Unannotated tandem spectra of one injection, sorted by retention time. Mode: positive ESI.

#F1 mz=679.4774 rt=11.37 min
# MZ Height
337.1059 0.41
365.1397 1.00
366.1401 0.24
380.2496 0.19
409.2692 0.22
438.2918 0.21
447.2959 0.16
505.3369 0.15
676.7879 0.14
677.4503 0.15

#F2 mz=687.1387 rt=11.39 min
# MZ Height
389.2549 0.03
409.2708 0.02
438.2914 0.02
467.3113 0.02
496.3273 0.02
505.3360 0.02
525.3499 0.03
621.4247 0.03
679.4639 0.03
687.1382 1.00

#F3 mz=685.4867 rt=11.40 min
# MZ Height
409.2687 0.84
438.2845 0.66
447.2971 1.00
467.3112 0.82
496.3320 0.71
505.3404 0.71
525.3533 0.53
563.3789 0.67
621.4301 0.65
679.4655 0.89

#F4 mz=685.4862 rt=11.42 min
# MZ Height
380.2497 0.58
389.2551 0.74
409.2695 1.00
438.2884 0.63
447.2966 0.81
467.3105 0.89
496.3300 0.66
505.3345 0.71
621.4191 0.72
679.4614 0.83

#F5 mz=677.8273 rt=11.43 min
# MZ Height
175.1354 0.18
337.1079 0.39
365.1390 1.00
389.2514 0.18
409.2691 0.29
409.7690 0.22
438.2908 0.20
447.2943 0.22
467.3138 0.30
496.3279 0.27

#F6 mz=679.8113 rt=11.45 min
# MZ Height
337.1048 0.50
365.1388 1.00
380.2467 0.25
389.2532 0.36
409.2711 0.48
438.2874 0.44
447.2996 0.31
467.3123 0.31
496.3318 0.31
505.3375 0.24

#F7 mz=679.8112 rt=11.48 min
# MZ Height
337.1069 0.46
365.1392 1.00
380.2495 0.28
389.2546 0.23
409.2692 0.35
409.7702 0.24
438.2937 0.36
447.2940 0.37
467.3140 0.48
496.3341 0.32

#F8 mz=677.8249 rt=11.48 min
# MZ Height
337.1081 0.53
365.1384 1.00
366.1417 0.29
380.2508 0.35
409.2686 0.40
438.2899 0.42
447.2953 0.28
467.3138 0.32
496.3344 0.32
525.3534 0.27

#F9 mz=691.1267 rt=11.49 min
# MZ Height
686.7957 0.02
687.1432 0.17
687.4730 1.00
687.8073 0.83
688.1436 0.46
688.4755 0.13
688.8110 0.03

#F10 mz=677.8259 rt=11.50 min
# MZ Height
117.0917 0.22
337.1078 0.58
365.1379 1.00
380.2475 0.32
409.2704 0.36
438.2903 0.28
447.2985 0.30
467.3124 0.34
496.3350 0.22
525.3535 0.26

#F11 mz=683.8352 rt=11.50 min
# MZ Height
380.2463 0.74
389.2544 0.76
409.2691 0.78
438.2879 1.00
447.2968 0.71
467.3085 0.82
496.3285 0.75
505.3384 0.72
525.3535 0.76
679.4627 0.66

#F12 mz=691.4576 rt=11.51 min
# MZ Height
117.0914 0.03
365.1485 0.05
539.2659 0.03
621.4232 0.04
679.4625 0.03
687.4716 0.22
687.8071 1.00
688.1411 0.75
688.4739 0.33
688.8184 0.07

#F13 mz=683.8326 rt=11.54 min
# MZ Height
351.2271 0.59
380.2505 0.87
389.2524 0.90
409.2695 1.00
438.2901 1.00
447.2973 0.90
467.3113 1.00
496.3357 0.90
505.3391 0.71
679.4639 0.86

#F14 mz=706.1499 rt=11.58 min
# MZ Height
365.1391 0.66
366.1421 0.12
380.2526 0.06
380.7491 0.04
438.2800 0.04
487.3239 0.03
496.3266 0.04
525.3560 0.04
706.1498 1.00

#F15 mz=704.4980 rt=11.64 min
# MZ Height
186.1254 0.19
365.1390 1.00
409.2694 0.24
438.2894 0.32
447.2962 0.20
467.3063 0.24
467.8134 0.29
496.3315 0.21
505.3466 0.19
525.3531 0.21

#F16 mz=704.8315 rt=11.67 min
# MZ Height
365.1375 1.00
366.1449 0.18
380.2496 0.18
438.2908 0.34
447.2930 0.21
467.3100 0.19
496.3363 0.19
525.3482 0.23
621.4206 0.24
679.4615 0.19

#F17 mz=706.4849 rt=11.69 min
# MZ Height
365.1373 0.08
380.2482 0.04
409.2711 0.03
438.2909 0.05
447.2942 0.03
467.3115 0.04
496.3358 0.03
525.3568 0.03
621.4204 0.03
706.4840 1.00

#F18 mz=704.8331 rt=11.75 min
# MZ Height
365.1405 1.00
380.2455 0.37
389.2546 0.47
409.2695 0.58
438.2902 0.71
447.2935 0.49
467.3131 0.60
496.3325 0.60
505.3403 0.40
679.4658 0.42

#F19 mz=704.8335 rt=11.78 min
# MZ Height
365.1380 1.00
380.2473 0.44
409.2701 0.67
438.2875 0.54
447.2944 0.52
467.3092 0.51
496.3305 0.48
505.3363 0.41
563.3787 0.41
679.4666 0.47

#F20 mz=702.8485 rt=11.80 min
# MZ Height
380.2476 0.61
389.2536 0.54
409.2681 0.62
438.2910 1.00
447.2953 0.60
467.3087 0.75
496.3330 0.57
505.3380 0.54
525.3510 0.54
679.4619 0.62

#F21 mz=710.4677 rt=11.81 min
# MZ Height
365.1389 0.11
366.1416 0.02
706.4858 0.18
706.8196 1.00
707.1531 0.70
707.4860 0.30
707.8204 0.10

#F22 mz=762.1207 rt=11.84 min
# MZ Height
706.1488 0.83
706.4839 1.00
706.8193 0.82
707.1536 0.26
707.4899 0.15
707.8057 0.03

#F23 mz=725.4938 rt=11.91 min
# MZ Height
175.1334 0.05
408.2652 0.04
452.2882 0.04
467.3101 0.05
706.1365 0.05
706.4777 0.05
725.4972 1.00

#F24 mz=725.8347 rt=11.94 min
# MZ Height
117.0913 0.06
438.7917 0.04
447.2910 0.04
467.2967 0.04
525.3527 0.04
706.4829 0.07
724.2405 0.04
725.8297 1.00

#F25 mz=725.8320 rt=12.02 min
# MZ Height
380.2485 0.03
389.2541 0.02
409.2674 0.04
438.2899 0.04
438.7859 0.03
447.2943 0.02
467.3057 0.03
496.3271 0.03
679.4688 0.03
725.8309 1.00

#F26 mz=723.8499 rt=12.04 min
# MZ Height
117.0901 0.60
186.1271 0.51
409.2685 1.00
438.7954 0.59
447.2958 0.61
467.3117 0.69
496.8323 0.45
525.3364 0.50
583.9052 0.43
621.4151 0.42

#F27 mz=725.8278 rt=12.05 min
# MZ Height
249.0639 0.02
380.2439 0.02
409.7650 0.02
438.2868 0.02
438.7845 0.02
467.3137 0.04
496.8354 0.02
554.3930 0.02
563.3784 0.01
725.8302 1.00

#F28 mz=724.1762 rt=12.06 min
# MZ Height
117.0917 0.48
186.1246 0.58
438.2937 1.00
438.7870 0.48
447.2805 0.42
467.3134 0.53
525.3447 0.46
525.8546 0.49
621.4407 0.48

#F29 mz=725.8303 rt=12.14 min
# MZ Height
389.2502 0.01
409.2658 0.02
438.2898 0.01
447.2985 0.02
467.3082 0.03
467.8067 0.01
496.3329 0.01
525.3565 0.02
554.3723 0.02
725.8295 1.00

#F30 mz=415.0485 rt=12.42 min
# MZ Height
105.0327 0.24
149.0596 1.00
150.0630 0.12
150.9841 0.12
168.9951 0.07
195.0100 0.11
212.9849 0.12
239.0008 0.17
265.0170 0.10
283.0258 0.27

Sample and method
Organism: Homo sapiens
Acquired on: maXis
Preparation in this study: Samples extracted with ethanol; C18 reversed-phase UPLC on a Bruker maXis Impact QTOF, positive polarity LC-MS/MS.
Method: C18 RP-UPLC maXis Impact positive mode
Material: skin swab
Clinical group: healthy late preterm infant
Keywords: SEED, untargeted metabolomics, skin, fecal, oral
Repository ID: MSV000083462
